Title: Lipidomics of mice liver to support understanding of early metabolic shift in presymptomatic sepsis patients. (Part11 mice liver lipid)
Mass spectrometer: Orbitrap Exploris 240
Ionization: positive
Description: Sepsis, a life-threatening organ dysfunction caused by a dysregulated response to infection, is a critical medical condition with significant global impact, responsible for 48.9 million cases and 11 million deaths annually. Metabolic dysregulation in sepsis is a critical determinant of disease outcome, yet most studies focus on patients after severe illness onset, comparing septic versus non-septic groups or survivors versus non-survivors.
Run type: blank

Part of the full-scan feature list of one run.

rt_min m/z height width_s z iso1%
17.77 837.619 6.9e4 5 - -
17.77 578.939 5.4e4 18 - -
17.77 786.578 5.1e4 3 - -
17.79 789.576 1.2e5 41 - -
17.79 927.688 7.1e4 14 - -
17.79 585.443 6.5e4 22 - -
17.80 746.560 8.1e4 45 - -
17.80 674.504 7.0e4 247 - -
17.80 565.855 6.7e4 47 - -
17.80 665.460 6.1e4 132 - -
17.80 757.555 6.0e4 7 3 74
17.80 714.531 5.6e4 5 - -
17.80 629.196 5.6e4 17 - -
17.80 743.676 5.4e4 6 - -
17.81 875.318 7.5e4 20 - -
17.81 763.561 5.6e4 7 - -
17.82 767.563 1.0e5 5 - -
17.82 844.618 7.5e4 14 - -
17.82 991.735 6.8e4 24 - -
17.82 705.521 6.3e4 18 - -
17.82 391.342 5.1e4 6 - -
17.83 788.578 9.1e4 36 - -
17.83 756.557 7.6e4 8 - -
17.83 776.235 6.3e4 18 - -
17.83 812.596 6.0e4 8 - -
17.83 809.594 5.3e4 11 - -
17.83 634.876 4.9e4 12 - -
17.83 1021.994 4.8e4 5 - -
17.83 379.306 4.7e4 8 - -
17.84 731.036 7.7e4 5 - -
17.84 719.537 7.6e4 4 - -
17.84 714.525 7.1e4 5 - -
17.84 825.604 6.3e4 5 - -
17.84 792.575 5.8e4 7 - -
17.84 267.132 4.9e4 7 - -
17.85 755.554 9.2e4 16 - -
17.85 964.926 8.3e4 9 - -
17.85 876.531 6.5e4 36 - -
17.85 515.891 5.6e4 7 - -
17.85 767.064 5.4e4 7 - -
17.85 469.393 5.3e4 24 - -
17.85 516.374 4.7e4 7 - -
17.86 607.959 6.2e4 9 - -
17.86 736.039 5.6e4 5 - -
17.86 615.454 5.4e4 5 - -
17.86 464.431 4.9e4 11 - -
17.86 746.045 4.8e4 5 - -
17.86 992.071 4.7e4 7 - -
17.87 1020.989 6.4e4 8 - -
17.88 267.003 9.8e4 251 - -
17.88 751.557 9.4e4 148 - -
17.88 298.347 5.9e4 28 - -
17.88 673.494 5.8e4 26 - -
17.88 969.882 5.2e4 4 - -
17.88 979.764 4.7e4 18 - -
17.89 767.395 5.8e4 7 - -
17.89 821.602 5.7e4 9 - -
17.89 849.631 5.5e4 7 - -
17.89 1091.744 5.3e4 8 - -
17.89 748.053 5.3e4 5 - -
17.89 769.898 4.9e4 8 - -
17.89 229.180 4.7e4 10 - -
17.91 836.624 8.6e4 5 - -
17.91 670.242 6.7e4 63 - -
17.91 658.478 6.4e4 4 - -
17.91 436.400 6.0e4 89 - -
17.91 551.345 4.6e4 5 2 92
17.92 803.590 9.3e4 12 2 55
17.92 603.453 7.3e4 15 - -
17.92 513.322 6.3e4 33 - -
17.92 663.166 6.2e4 16 - -
17.92 499.816 5.6e4 5 - -
17.92 835.617 4.7e4 5 - -
17.93 598.453 1.1e5 252 - -
17.93 978.942 7.1e4 5 - -
17.93 815.597 6.4e4 7 - -
17.93 1130.335 6.0e4 5 - -
17.93 780.572 4.9e4 3 - -
17.94 832.607 8.4e4 78 - -
17.94 1101.315 7.0e4 43 - -
17.94 469.296 5.6e4 4 - -
17.94 701.410 5.3e4 8 - -
17.94 726.200 4.9e4 4 - -
17.95 775.564 8.8e4 16 - -
17.95 817.276 7.9e4 76 - -
17.95 695.522 7.4e4 10 - -
17.95 477.302 7.1e4 35 - -
17.95 760.551 5.8e4 8 - -
17.96 301.148 6.0e4 18 - -
17.96 478.844 5.5e4 12 - -
17.96 783.576 4.7e4 5 - -
17.97 847.619 8.3e4 37 1 81
17.97 749.549 7.0e4 29 - -
17.97 1024.621 6.7e4 99 - -
17.97 535.335 6.3e4 12 - -
17.97 965.713 6.1e4 17 - -
17.97 993.741 5.8e4 20 - -
17.97 1101.816 5.5e4 11 - -
17.97 212.143 5.0e4 12 - -
17.97 699.798 4.9e4 4 - -
17.97 1100.812 4.8e4 5 - -
17.97 257.197 4.7e4 3 - -
17.98 898.667 7.0e4 69 - -
17.98 587.868 5.7e4 5 - -
17.98 255.157 4.9e4 4 - -
17.99 981.598 5.4e4 14 - -
18.00 779.579 9.7e4 12 - -
18.00 811.604 7.3e4 18 - -
18.00 801.586 6.7e4 14 - -
18.00 736.207 6.4e4 8 - -
18.00 717.524 5.2e4 4 - -
18.00 1020.769 5.0e4 12 - -
18.01 753.560 1.0e5 12 - -
18.01 726.533 6.4e4 7 - -
18.01 491.309 6.1e4 46 - -
18.01 972.389 5.3e4 7 - -
18.01 832.239 4.6e4 7 - -
18.03 777.575 9.2e4 43 - -
18.03 770.565 7.2e4 5 - -
18.03 757.556 7.2e4 13 - -
18.03 806.589 6.5e4 7 - -
18.03 672.527 5.5e4 18 - -
18.03 765.226 5.4e4 9 - -
18.03 391.342 4.8e4 8 - -
18.03 1021.701 4.7e4 9 - -
18.03 703.215 4.7e4 18 - -
18.04 743.549 6.7e4 5 - -
18.04 825.603 5.9e4 9 - -
18.04 692.836 5.3e4 34 - -
18.04 873.640 5.1e4 7 - -
18.04 406.389 5.0e4 21 - -
18.04 1035.826 4.9e4 5 - -
18.05 487.393 1.0e5 139 - -
18.05 796.582 8.0e4 24 1 61
18.05 725.531 7.6e4 9 - -
18.05 895.334 7.3e4 62 - -
18.05 691.506 7.1e4 17 - -
18.05 835.618 6.1e4 5 - -
18.05 861.631 5.8e4 9 - -
18.05 675.509 5.4e4 7 - -
18.05 659.514 5.2e4 5 - -
18.05 786.576 5.0e4 8 - -
18.07 799.586 9.1e4 12 - -
18.07 876.639 7.4e4 23 - -
18.07 953.041 6.4e4 34 3 92
18.07 311.929 5.6e4 4 - -
18.07 226.159 5.0e4 28 - -
18.07 601.472 4.9e4 8 - -
18.07 229.180 4.8e4 8 - -
18.08 792.577 7.9e4 8 - -
18.08 798.928 6.5e4 28 - -
18.09 775.690 7.2e4 31 - -
18.09 933.693 6.2e4 5 - -
18.09 608.385 5.9e4 22 - -
18.09 551.345 5.8e4 7 - -
18.09 350.254 4.9e4 6 - -
18.10 710.395 1.8e5 210 - -
18.10 607.959 6.4e4 22 - -
18.10 238.099 6.1e4 80 - -
18.10 714.528 5.6e4 12 - -
18.10 499.816 5.4e4 8 - -
18.11 767.563 7.9e4 14 - -
18.11 741.544 7.7e4 6 - -
18.11 818.593 7.6e4 14 - -
18.11 585.109 6.1e4 12 - -
18.11 656.494 6.1e4 41 - -
18.11 559.425 5.7e4 21 - -
18.12 776.573 1.1e5 67 - -
18.12 755.553 7.3e4 4 - -
18.12 1091.743 5.4e4 11 - -
18.13 914.678 7.9e4 52 - -
18.13 329.005 6.2e4 60 - -
18.13 557.446 6.2e4 80 - -
18.13 579.362 4.9e4 12 - -
18.15 529.415 5.2e4 6 - -
18.16 746.046 7.2e4 7 - -
18.16 834.614 6.6e4 3 - -
18.16 728.533 6.3e4 9 - -
18.16 878.645 5.4e4 6 - -
18.17 631.393 5.8e4 20 - -
18.17 560.872 5.5e4 16 - -
18.17 609.881 4.7e4 5 - -
18.17 322.210 4.7e4 24 - -
18.18 780.573 6.7e4 7 - -
18.18 800.716 6.6e4 21 - -
18.18 735.538 6.5e4 13 - -
18.18 469.296 6.2e4 9 - -
18.18 964.781 5.7e4 20 - -
18.18 494.442 5.3e4 49 - -
18.18 516.374 5.2e4 11 - -
18.19 806.595 7.1e4 4 - -
18.19 848.629 6.7e4 13 - -
18.19 849.632 6.0e4 5 - -
18.19 301.147 5.6e4 5 - -
18.20 710.520 9.3e4 29 - -
18.20 855.971 7.2e4 40 - -
18.20 1014.751 5.2e4 18 - -
18.20 1041.634 4.8e4 9 - -
18.20 953.581 4.8e4 4 - -
18.20 565.761 4.8e4 9 - -
18.21 875.318 8.7e4 9 - -
18.21 801.588 7.6e4 6 - -
18.21 875.986 6.6e4 11 - -
18.21 719.534 6.3e4 14 - -
18.21 909.555 6.2e4 20 - -
18.21 688.520 6.2e4 81 - -
18.21 1071.791 6.2e4 21 - -
18.21 422.882 4.8e4 7 - -
18.22 769.566 8.3e4 5 - -
18.22 777.235 7.6e4 31 - -
18.22 464.431 6.9e4 36 - -
18.22 789.079 6.4e4 9 - -
18.22 439.382 6.0e4 32 - -
18.22 1008.728 5.7e4 7 - -
18.22 584.358 4.8e4 4 - -
18.22 1011.084 4.8e4 6 - -
18.23 894.662 9.1e4 13 - -
18.23 779.577 8.2e4 15 - -
18.24 762.562 1.1e5 18 1 54
18.24 927.688 7.7e4 19 - -
18.24 311.929 4.8e4 14 - -
18.25 757.555 1.1e5 10 - -
18.25 705.520 9.4e4 22 - -
18.25 891.649 7.6e4 9 - -
18.25 568.348 5.3e4 10 - -
18.27 663.166 9.1e4 33 - -
18.27 768.561 7.3e4 5 - -
18.27 585.109 6.5e4 13 - -
18.27 505.863 5.4e4 46 - -
18.27 762.820 5.4e4 5 - -
18.28 788.580 8.9e4 7 - -
18.28 391.284 7.4e4 275 - -
18.28 850.624 7.3e4 8 - -
18.28 914.347 6.8e4 55 - -
18.28 413.266 5.5e4 17 - -
18.28 915.014 5.1e4 6 - -
18.28 578.939 5.0e4 17 - -
18.28 536.166 5.0e4 11 - -
18.28 1130.335 4.9e4 15 - -
18.28 796.745 4.9e4 10 - -
18.28 953.375 4.8e4 9 - -
18.29 818.592 9.3e4 12 - -
18.29 777.071 7.5e4 7 - -
18.29 727.537 6.2e4 3 - -
18.29 573.441 5.5e4 11 - -
18.29 983.715 5.4e4 9 - -
18.29 385.179 4.9e4 19 - -
18.30 818.276 8.2e4 59 - -
18.30 834.615 6.9e4 10 - -
18.30 757.888 6.6e4 5 - -
18.30 861.630 5.5e4 5 - -
18.30 776.234 4.8e4 11 - -
18.31 769.898 8.5e4 13 - -
18.31 754.552 6.0e4 6 - -
18.31 595.371 5.8e4 3 - -
18.32 473.377 1.5e5 150 1 45
18.32 661.495 8.1e4 77 - -
18.32 836.622 7.5e4 45 - -
18.32 956.708 7.0e4 28 - -
18.32 675.509 6.4e4 26 - -
18.32 991.734 6.2e4 12 - -
18.33 817.276 1.0e5 33 - -
18.33 733.546 9.6e4 58 - -
18.33 767.562 8.4e4 10 - -
18.33 695.523 6.0e4 11 - -
18.33 717.522 6.0e4 9 - -
18.33 1043.772 5.2e4 5 - -
18.33 584.358 5.0e4 8 - -
18.33 744.549 4.7e4 13 - -
18.34 794.082 8.8e4 3 - -
18.34 339.345 7.2e4 91 - -
18.34 741.547 7.1e4 11 - -
18.34 835.618 6.6e4 29 - -
18.34 573.854 5.8e4 16 - -
18.34 413.885 4.7e4 36 - -
18.35 744.653 7.0e4 20 - -
18.35 516.374 6.0e4 21 - -
18.36 797.928 8.8e4 9 - -
18.36 763.065 6.7e4 7 - -
18.36 789.245 6.0e4 5 - -
18.36 229.180 6.0e4 9 - -
18.36 719.033 6.0e4 9 - -
18.36 466.374 5.9e4 5 - -
18.36 1021.702 5.1e4 21 - -
18.36 821.502 4.9e4 13 - -
18.38 1068.646 4.8e4 9 - -
18.39 936.568 1.3e5 277 - -
18.39 1014.751 6.0e4 18 - -
18.39 631.393 4.9e4 4 - -
18.40 788.578 8.9e4 23 - -
18.40 760.056 6.8e4 12 - -
18.40 702.214 6.6e4 22 - -
18.40 549.918 5.8e4 10 - -
18.40 726.200 5.2e4 6 - -
18.40 723.583 5.0e4 3 - -
18.40 273.167 5.0e4 9 - -
18.40 1100.813 4.9e4 10 - -
18.40 1159.857 4.8e4 8 - -
18.41 682.514 9.1e4 17 - -
18.41 840.624 8.5e4 46 - -
18.41 749.549 7.4e4 9 - -
18.41 1048.802 6.4e4 49 - -
18.41 425.364 6.0e4 36 - -
18.41 732.445 5.2e4 10 - -
18.41 412.853 4.9e4 9 - -
18.42 825.604 6.2e4 8 - -
18.43 933.693 9.6e4 20 - -
18.43 801.588 7.5e4 12 - -
18.43 786.576 6.7e4 9 - -
18.43 1071.793 6.3e4 14 - -
18.43 809.593 5.9e4 5 - -
18.43 865.529 4.7e4 7 - -
18.44 856.637 9.9e4 57 - -
18.44 728.536 6.4e4 7 - -
18.44 719.538 5.6e4 5 - -
18.44 673.414 5.0e4 5 - -
18.45 766.562 7.5e4 5 1 75
18.45 576.535 7.0e4 64 - -
18.45 784.575 6.8e4 16 - -
18.45 991.734 5.0e4 3 - -
18.46 748.052 6.1e4 5 - -
18.47 753.562 9.6e4 18 - -
18.47 775.565 7.5e4 20 - -
18.47 875.987 7.2e4 15 - -
18.47 565.761 5.5e4 9 - -
18.47 634.876 5.2e4 28 - -
18.47 856.970 5.2e4 3 - -
18.49 535.335 7.8e4 25 - -
18.49 521.830 7.4e4 122 - -
18.49 595.372 5.4e4 7 - -
18.49 614.449 4.7e4 8 - -
18.50 830.608 8.6e4 13 - -
18.50 1129.834 5.2e4 3 - -
18.50 322.210 5.2e4 13 - -
18.50 728.659 5.0e4 4 - -
18.51 760.550 1.0e5 38 - -
18.51 796.582 8.5e4 31 - -
18.51 775.689 6.5e4 9 - -
18.51 603.453 6.3e4 14 - -
18.51 624.472 6.0e4 9 - -
18.51 775.066 5.8e4 5 - -
18.51 469.296 4.7e4 13 - -
18.52 1091.743 5.4e4 14 - -
18.52 568.348 5.2e4 13 - -
18.53 1034.823 7.2e4 67 - -
18.53 229.180 5.9e4 30 - -
18.53 309.227 5.8e4 44 - -
18.53 723.582 5.4e4 7 - -
18.53 584.359 5.0e4 3 - -
18.53 536.166 4.8e4 5 - -
18.54 811.604 1.1e5 72 - -
18.54 818.277 8.4e4 25 - -
18.54 1076.763 6.3e4 28 - -
18.54 1159.357 6.1e4 5 - -
18.54 905.661 5.8e4 9 - -
18.54 497.424 5.8e4 61 - -
18.54 1130.334 5.2e4 6 - -
18.54 972.720 5.0e4 7 - -
18.54 788.683 4.9e4 6 - -
18.54 346.880 4.7e4 16 - -
18.55 898.667 6.9e4 10 - -
18.55 565.567 5.4e4 11 - -
18.55 578.938 5.3e4 6 - -
18.55 298.347 5.0e4 50 - -
18.55 385.178 4.9e4 5 - -
18.55 692.509 4.8e4 5 - -
18.56 855.970 6.3e4 16 - -
18.56 798.925 6.0e4 5 - -
18.56 768.562 5.6e4 5 - -
18.56 391.342 5.2e4 10 - -
18.57 786.576 8.8e4 4 - -
18.57 585.109 6.1e4 9 - -
18.57 475.415 5.7e4 28 - -
18.57 700.520 5.6e4 7 - -
18.57 279.159 5.5e4 48 - -
18.57 549.918 5.4e4 4 - -
18.57 815.597 5.0e4 12 - -
18.58 559.425 6.7e4 27 - -
18.58 329.005 6.5e4 36 - -
18.58 692.836 5.1e4 15 - -
18.58 608.385 4.8e4 4 - -
18.58 800.716 4.8e4 9 - -
18.59 749.548 7.4e4 9 - -
18.59 806.592 7.0e4 10 - -
18.59 615.454 6.9e4 28 - -
18.59 422.882 4.9e4 5 - -
18.59 637.305 4.8e4 7 - -
18.61 933.692 9.5e4 15 - -
18.61 825.603 6.6e4 6 - -
18.61 800.587 5.0e4 5 - -
18.62 753.561 9.2e4 44 - -
18.62 820.601 6.9e4 4 - -
18.62 656.494 5.3e4 3 - -
18.62 783.574 5.2e4 5 - -
18.62 412.853 4.9e4 9 - -
18.62 541.451 4.7e4 43 - -
18.63 895.000 1.0e5 13 - -
18.63 847.618 8.5e4 43 1 73
18.63 543.842 7.4e4 70 - -
18.63 631.393 7.0e4 11 - -
